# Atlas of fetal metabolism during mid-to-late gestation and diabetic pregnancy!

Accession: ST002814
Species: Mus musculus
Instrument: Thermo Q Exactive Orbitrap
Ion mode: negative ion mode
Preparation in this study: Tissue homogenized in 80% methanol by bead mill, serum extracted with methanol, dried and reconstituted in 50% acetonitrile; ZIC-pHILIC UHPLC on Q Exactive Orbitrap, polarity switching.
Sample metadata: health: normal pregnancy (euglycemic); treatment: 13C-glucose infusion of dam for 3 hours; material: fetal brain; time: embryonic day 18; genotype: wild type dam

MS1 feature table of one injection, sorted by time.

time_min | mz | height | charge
14.49 | 99.007 | 8.6e3 | -
14.54 | 182.954 | 6.3e4 | -
14.54 | 184.951 | 1.9e4 | -
14.54 | 242.912 | 1.1e4 | -
14.54 | 236.920 | 1.0e4 | -
14.60 | 206.045 | 9.6e4 | -
14.60 | 76.990 | 1.2e4 | -
14.60 | 330.912 | 1.1e4 | -
14.72 | 142.961 | 2.0e4 | -
14.78 | 182.937 | 4.2e4 | -
14.78 | 258.890 | 1.5e4 | -
14.84 | 176.940 | 4.0e4 | -
14.84 | 209.892 | 3.3e4 | -
14.84 | 438.802 | 1.2e4 | -
14.89 | 398.822 | 7.7e4 | -
14.89 | 172.975 | 1.8e4 | -
14.89 | 420.804 | 1.8e4 | -
14.89 | 178.902 | 1.7e4 | -
14.89 | 198.907 | 1.3e4 | -
14.89 | 420.791 | 1.3e4 | -
14.89 | 237.870 | 9.8e3 | -
14.96 | 182.930 | 3.6e4 | -
14.96 | 290.015 | 1.9e4 | -
14.96 | 184.988 | 1.6e4 | -
14.96 | 334.041 | 9.6e3 | -
15.01 | 123.945 | 3.3e4 | -
15.01 | 235.952 | 3.0e4 | -
15.01 | 105.934 | 2.9e4 | -
15.01 | 182.997 | 1.6e4 | -
15.01 | 215.046 | 1.5e4 | -
15.07 | 150.936 | 8.8e3 | -
15.13 | 183.029 | 4.0e4 | -
15.13 | 185.027 | 1.3e4 | -
15.13 | 253.085 | 8.9e3 | -
15.18 | 184.932 | 1.8e4 | -
15.24 | 182.955 | 5.9e4 | -
15.24 | 266.009 | 9.7e3 | -
15.31 | 182.930 | 3.0e4 | -
15.36 | 250.035 | 8.1e4 | -
15.36 | 407.900 | 1.6e4 | -
15.36 | 196.940 | 8.5e3 | -
15.42 | 134.959 | 3.7e4 | -
15.42 | 182.941 | 1.1e4 | -
15.42 | 478.788 | 1.0e4 | -
15.48 | 265.146 | 8.5e3 | -
15.54 | 148.960 | 2.3e4 | -
15.54 | 165.942 | 1.3e4 | -
15.54 | 350.892 | 9.7e3 | -
15.54 | 328.886 | 9.7e3 | -
15.54 | 99.006 | 9.6e3 | -
15.60 | 242.102 | 8.6e3 | -
15.71 | 234.925 | 1.3e4 | -
15.77 | 140.964 | 1.2e5 | -
15.77 | 94.969 | 1.0e4 | -
15.83 | 182.955 | 6.8e4 | -
15.83 | 330.920 | 1.4e4 | -
15.83 | 214.932 | 1.4e4 | -
15.83 | 166.060 | 9.5e3 | -
15.89 | 328.923 | 1.3e5 | -
15.89 | 99.007 | 8.5e3 | -
15.94 | 238.947 | 1.6e4 | -
15.94 | 305.993 | 1.5e4 | -
15.94 | 284.047 | 1.1e4 | -
15.94 | 174.973 | 8.6e3 | -
16.00 | 182.997 | 1.9e4 | -
16.00 | 392.861 | 1.8e4 | -
16.00 | 124.039 | 9.4e3 | -
16.06 | 406.900 | 6.5e4 | -
16.11 | 268.070 | 3.3e4 | -
16.11 | 280.904 | 2.4e4 | -
16.11 | 329.923 | 2.3e4 | -
16.11 | 185.026 | 1.0e4 | -
16.11 | 210.925 | 8.6e3 | -
16.17 | 182.894 | 1.1e4 | -
16.17 | 125.034 | 8.9e3 | -
16.17 | 99.006 | 8.9e3 | -
16.28 | 414.843 | 1.6e4 | -
16.28 | 198.948 | 1.3e4 | -
16.28 | 394.857 | 9.7e3 | -
16.34 | 372.874 | 1.6e4 | -
16.34 | 388.852 | 1.0e4 | -
16.34 | 240.021 | 8.6e3 | -
16.40 | 156.947 | 1.3e4 | -
16.40 | 312.909 | 1.3e4 | -
16.40 | 184.892 | 1.3e4 | -
16.40 | 272.915 | 1.1e4 | -
16.46 | 315.884 | 1.3e4 | -
16.46 | 377.140 | 1.1e4 | -
16.52 | 183.030 | 1.8e4 | -
16.52 | 430.871 | 1.2e4 | -
16.58 | 314.884 | 6.8e4 | -
16.58 | 132.983 | 2.7e4 | -
16.58 | 188.953 | 1.8e4 | -
16.64 | 332.894 | 3.0e4 | -
16.64 | 158.974 | 2.6e4 | -
16.64 | 152.982 | 2.5e4 | -
16.64 | 192.974 | 1.6e4 | -
16.64 | 234.931 | 1.6e4 | -
16.64 | 172.916 | 1.4e4 | -
16.64 | 276.925 | 1.2e4 | -
